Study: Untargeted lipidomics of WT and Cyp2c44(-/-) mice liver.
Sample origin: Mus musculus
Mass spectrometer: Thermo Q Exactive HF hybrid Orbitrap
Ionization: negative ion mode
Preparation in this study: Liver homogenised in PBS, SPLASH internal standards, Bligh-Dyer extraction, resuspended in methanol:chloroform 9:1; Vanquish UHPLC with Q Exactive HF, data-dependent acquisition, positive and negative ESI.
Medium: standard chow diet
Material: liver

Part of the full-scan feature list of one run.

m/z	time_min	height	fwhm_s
207.8373	2.17	6.1e5	12
258.8194	2.17	1.4e5	12
201.8027	2.19	1.2e5	11
453.2870	2.26	2.1e5	8
377.1737	2.26	1.1e5	15
207.1396	2.28	3.6e5	16
655.1490	2.30	1.3e5	11
498.9317	2.32	1.6e5	9
301.1305	2.36	3.2e5	16
242.0829	2.40	4.2e5	13
341.2344	2.44	7.1e5	20
367.2500	2.44	2.0e5	26
540.2737	2.51	1.8e5	17
311.2241	2.53	1.2e6	35
421.2243	2.53	4.1e5	13
431.1844	2.53	4.0e5	11
353.1620	2.53	1.8e5	13
443.1932	2.53	1.3e5	12
411.1948	2.55	2.1e5	12
385.1516	2.55	1.7e5	12
271.0750	2.59	4.2e5	15
400.1204	2.60	2.6e5	11
249.1502	2.60	2.0e5	13
355.1232	2.60	1.7e5	11
381.2658	2.60	1.3e5	43
255.1972	2.63	6.3e5	11
291.1975	2.65	1.3e5	19
327.2189	2.67	8.2e5	17
273.0904	2.71	1.4e5	10
359.2240	2.73	9.3e5	14
413.1823	2.73	3.0e5	11
441.1303	2.73	2.6e5	10
355.2502	2.73	2.4e5	18
324.2013	2.73	1.3e5	10
363.1142	2.75	1.2e5	9
373.1429	2.77	7.2e5	9
303.1977	2.77	5.1e5	20
360.2274	2.79	2.3e5	14
391.2134	2.79	1.4e5	12
425.1440	2.79	1.3e5	11
337.2396	2.83	5.7e5	12
323.2239	2.87	2.4e5	14
357.2083	2.89	1.2e5	13
257.0493	2.90	1.7e5	9
279.1974	2.92	3.5e5	16
269.2128	2.96	4.4e5	11
327.2552	2.96	3.6e5	15
540.2738	2.96	1.5e5	14
309.2084	2.98	9.6e5	18
459.2320	2.98	1.6e5	10
225.0134	2.98	1.5e5	110
562.9574	3.02	2.2e5	15
267.1608	3.02	1.1e5	10
369.2656	3.08	2.4e5	23
527.1598	3.10	2.2e5	8
403.1525	3.10	1.1e5	8
430.1725	3.10	1.0e5	10
481.1700	3.12	2.2e5	8
405.2290	3.12	1.1e5	16
293.2132	3.14	1.2e6	13
413.1828	3.14	5.8e5	10
337.2397	3.14	5.7e5	13
363.2554	3.14	5.6e5	18
437.2918	3.14	1.6e5	12
408.2224	3.16	4.2e5	10
399.2762	3.16	1.6e5	32
384.2226	3.18	1.7e5	9
325.2395	3.20	7.6e5	12
315.2550	3.20	5.8e5	10
483.3128	3.24	9.2e5	9
610.3154	3.24	3.6e5	9
315.1975	3.24	1.7e5	10
291.1974	3.24	1.6e5	11
333.2084	3.24	1.2e5	15
643.2895	3.26	1.7e5	10
437.2916	3.34	2.0e5	10
391.2863	3.34	1.2e5	10
522.2634	3.37	7.0e5	9
337.2395	3.39	6.1e5	10
484.3295	3.39	1.1e5	10
233.1550	3.45	1.1e6	8
361.2394	3.47	1.4e6	8
544.2688	3.47	5.3e5	8
474.2629	3.47	1.9e5	7
417.1387	3.49	1.8e5	10
586.3152	3.51	8.3e5	8
311.1699	3.51	4.1e5	13
429.2488	3.51	1.1e5	12
419.2205	3.51	1.1e5	10
595.2893	3.51	1.1e5	9
568.2683	3.53	1.4e6	8
363.2552	3.55	3.2e5	10
309.1752	3.57	9.4e5	8
522.2633	3.57	3.5e5	8
415.3192	3.57	1.6e5	7
241.1813	3.57	1.1e5	13
339.2550	3.59	3.9e5	11
321.2207	3.59	2.2e5	10
283.2285	3.59	1.3e5	13
562.3153	3.61	1.3e6	12
578.2891	3.61	4.4e5	8
360.2223	3.61	2.9e5	8
389.2705	3.61	1.9e5	10
429.3015	3.61	1.4e5	8
271.0647	3.61	1.4e5	6
498.2634	3.63	1.3e6	8
475.3071	3.63	4.8e5	8
459.2318	3.63	2.4e5	8
319.2287	3.65	1.5e6	10
555.2732	3.65	5.5e5	8
442.1460	3.65	4.3e5	8
443.1539	3.65	4.2e5	11
379.2055	3.65	3.5e5	7
411.2162	3.65	2.3e5	10
303.1975	3.65	2.3e5	10
325.2182	3.65	1.7e5	8
687.4636	3.65	1.7e5	7
341.2707	3.65	1.6e5	19
426.1513	3.65	1.0e5	7
311.1430	3.67	7.9e5	8
275.1657	3.67	4.8e5	8
475.2654	3.67	1.7e5	14
395.1997	3.67	1.7e5	12
619.2892	3.69	1.2e6	9
405.2289	3.69	4.9e5	12
612.9540	3.69	1.4e5	10
552.2738	3.71	1.9e5	8
570.2835	3.71	1.3e5	8
497.2739	3.71	1.1e5	13
474.2631	3.73	6.1e5	8
544.2688	3.73	4.0e5	8
248.9608	3.75	1.4e5	78
464.2922	3.75	1.1e5	7
359.2236	3.77	1.0e6	9
395.1537	3.79	9.8e5	9
337.2394	3.79	5.2e5	8
394.1459	3.79	5.2e5	9
363.2160	3.79	5.2e5	10
591.4632	3.79	3.6e5	12
440.1511	3.79	2.2e5	13
288.9417	3.79	2.0e5	7
286.9445	3.79	1.9e5	8
378.1513	3.79	1.8e5	8
554.2884	3.79	1.5e5	8
350.1560	3.79	1.2e5	7
431.2052	3.79	1.1e5	8
434.2377	3.81	1.3e6	7
512.2998	3.81	1.0e6	7
331.2051	3.81	4.5e5	9
409.2965	3.81	2.7e5	16
411.1487	3.82	1.6e5	8
241.1811	3.82	1.2e5	9
485.3278	3.84	2.6e5	8
578.2888	3.84	2.0e5	7
588.3303	3.84	1.7e5	7
318.2161	3.84	1.5e5	15
555.2728	3.86	5.2e5	7
379.2049	3.86	4.8e5	6
331.2286	3.86	3.2e5	8
411.2160	3.86	2.2e5	15
419.1543	3.86	1.7e5	6
457.2221	3.86	1.3e5	13
444.1563	3.86	1.3e5	5
353.2007	3.88	7.1e5	7
355.2049	3.88	2.1e5	5
639.4636	3.88	1.9e5	10
356.2893	3.88	1.7e5	13
387.2159	3.88	1.4e5	6
687.4640	3.88	1.3e5	15
315.1972	3.88	1.1e5	7
291.1969	3.88	1.0e5	6
460.3285	3.90	2.7e5	9
301.2179	3.90	2.5e5	8
522.2625	3.90	1.7e5	8
663.4628	3.90	1.5e5	6
656.3202	3.90	1.4e5	8
615.4635	3.90	1.2e5	7
612.4236	3.92	2.1e5	6
511.3276	3.92	1.4e5	29
569.3690	3.92	1.3e5	13
862.5613	3.94	1.5e6	6
361.2390	3.94	1.4e6	7
680.3181	3.94	9.4e5	9
341.2337	3.94	6.4e5	8
507.2730	3.94	5.4e5	7
608.5834	3.94	5.0e5	7
616.1122	3.94	4.9e5	7
886.5609	3.94	3.7e5	6
221.1548	3.94	3.6e5	8
335.2234	3.94	3.4e5	7
483.3334	3.94	2.8e5	40
612.0348	3.94	2.7e5	6
381.3013	3.94	2.2e5	8
726.3099	3.94	1.9e5	7
1429.8928	3.94	1.7e5	5
617.1263	3.94	1.6e5	7
613.6174	3.94	1.4e5	6
424.2477	3.94	1.2e5	6
395.2803	3.94	1.2e5	15
481.3174	3.94	1.2e5	16
